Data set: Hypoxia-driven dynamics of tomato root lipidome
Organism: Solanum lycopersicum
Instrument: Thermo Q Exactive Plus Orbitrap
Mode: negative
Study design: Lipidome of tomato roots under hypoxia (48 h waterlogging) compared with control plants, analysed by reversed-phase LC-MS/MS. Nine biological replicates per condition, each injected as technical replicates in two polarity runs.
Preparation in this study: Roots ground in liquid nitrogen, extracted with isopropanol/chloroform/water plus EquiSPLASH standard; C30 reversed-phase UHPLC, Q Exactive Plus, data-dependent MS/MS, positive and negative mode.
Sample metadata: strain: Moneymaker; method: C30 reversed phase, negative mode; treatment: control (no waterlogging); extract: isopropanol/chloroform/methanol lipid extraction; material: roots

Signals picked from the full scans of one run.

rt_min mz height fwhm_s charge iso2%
36.70 150.8884 7.2e4 127 - -
36.75 113.0239 1.7e5 9 - -
36.81 112.9883 2.7e5 846 - -
36.83 112.9453 2.4e5 17 - -
36.88 113.0224 2.5e5 6 - -
36.92 112.9456 2.3e5 8 - -
36.94 134.8934 4.4e5 29 - -
36.96 117.9350 3.3e5 23 - -
36.96 113.0234 2.6e5 5 - -
37.04 112.9803 2.5e5 27 - -
37.14 112.9449 2.3e5 8 - -
37.16 158.8920 6.3e4 20 - -
37.17 117.9350 3.3e5 39 - -
37.17 113.0226 2.5e5 20 - -
37.19 112.9805 2.6e5 27 - -
37.20 134.8934 3.8e5 4 - -
37.20 100.9446 1.3e5 623 - -
37.37 113.0231 2.5e5 11 - -
37.38 134.8934 4.1e5 25 - -
37.40 112.9803 2.7e5 21 - -
37.40 112.9892 1.9e5 9 - -
37.40 112.9903 9.5e4 6 - -
37.52 112.9456 2.3e5 13 - -
37.58 112.9802 2.8e5 19 - -
37.58 113.0224 2.7e5 6 - -
37.63 113.0239 1.8e5 4 - -
37.68 113.0226 2.7e5 4 - -
37.69 117.9349 3.4e5 15 - -
37.69 112.9874 2.3e5 55 - -
37.69 145.0858 8.1e4 325 - -
37.69 215.0092 6.8e4 938 - -
37.71 158.9899 1.0e5 109 - -
37.73 112.9804 2.8e5 24 - -
37.73 138.0184 1.6e5 24 - -
37.73 158.8920 6.6e4 26 - -
37.79 112.9802 2.9e5 25 - -
37.89 520.9099 2.0e5 221 - -
37.91 113.0219 1.5e5 7 - -
37.95 112.9446 2.2e5 12 - -
37.98 113.0243 1.1e5 6 - -
38.02 113.0229 2.7e5 17 - -
38.09 117.9350 3.1e5 11 - -
38.11 112.9804 2.7e5 30 - -
38.15 138.0184 1.7e5 5 - -
38.17 117.9349 3.2e5 8 - -
38.18 134.8937 3.5e5 4 - -
38.28 138.0184 1.6e5 22 - -
38.30 112.9803 2.6e5 18 - -
38.30 112.9457 2.4e5 21 - -
38.32 113.0239 2.1e5 11 - -
38.33 112.9809 2.5e5 12 - -
38.35 137.0344 6.9e4 232 - -
38.37 218.8774 3.9e5 21 - -
38.37 162.8924 2.4e5 41 - -
38.37 159.8928 1.9e5 19 - -
38.37 160.8916 1.8e5 20 - -
38.37 202.9390 1.7e5 18 - -
38.37 201.9401 1.6e5 13 - -
38.37 187.8880 1.5e5 25 - -
38.37 156.8937 1.4e5 18 - -
38.37 235.9256 1.3e5 40 - -
38.37 164.8944 1.1e5 22 - -
38.37 161.8929 1.1e5 14 - -
38.37 192.8896 1.1e5 22 - -
38.37 203.9403 9.2e4 13 - -
38.37 249.9778 7.5e4 60 - -
38.39 233.9303 5.1e5 10 - -
38.39 230.9313 4.5e5 9 - -
38.39 114.9327 3.4e5 8 - -
38.39 238.9319 3.3e5 16 - -
38.39 235.9306 2.9e5 8 - -
38.39 232.9296 2.8e5 10 - -
38.39 190.8875 2.6e5 19 - -
38.39 100.9245 2.5e5 7 - -
38.39 204.9397 2.4e5 15 - -
38.39 188.8870 1.6e5 19 - -
38.39 198.9410 1.4e5 32 - -
38.39 452.9226 1.2e5 6 - -
38.39 200.9394 9.6e4 20 - -
38.39 158.8920 8.8e4 23 - -
38.39 206.9418 7.8e4 10 - -
38.42 128.9583 4.9e5 8 - -
38.42 260.9162 3.3e5 8 - -
38.42 114.9884 1.9e5 845 - -
38.42 328.9038 1.4e5 6 - -
38.42 329.9015 1.2e5 8 - -
38.42 264.9344 1.2e5 5 - -
38.42 262.9117 1.1e5 8 - -
38.42 127.0363 9.2e4 8 - -
38.42 157.0107 7.3e4 8 - -
38.42 144.9155 7.2e4 13 - -
38.42 397.8887 6.1e4 10 - -
38.45 261.9141 2.7e5 8 - -
38.45 130.9276 2.2e5 8 - -
38.45 176.9123 1.6e5 14 - -
38.45 226.9623 1.5e5 8 - -
38.45 343.9950 1.0e5 10 - -
38.47 118.9255 3.6e5 38 - -
38.47 280.8983 1.5e5 6 - -
38.47 186.8872 1.1e5 18 - -
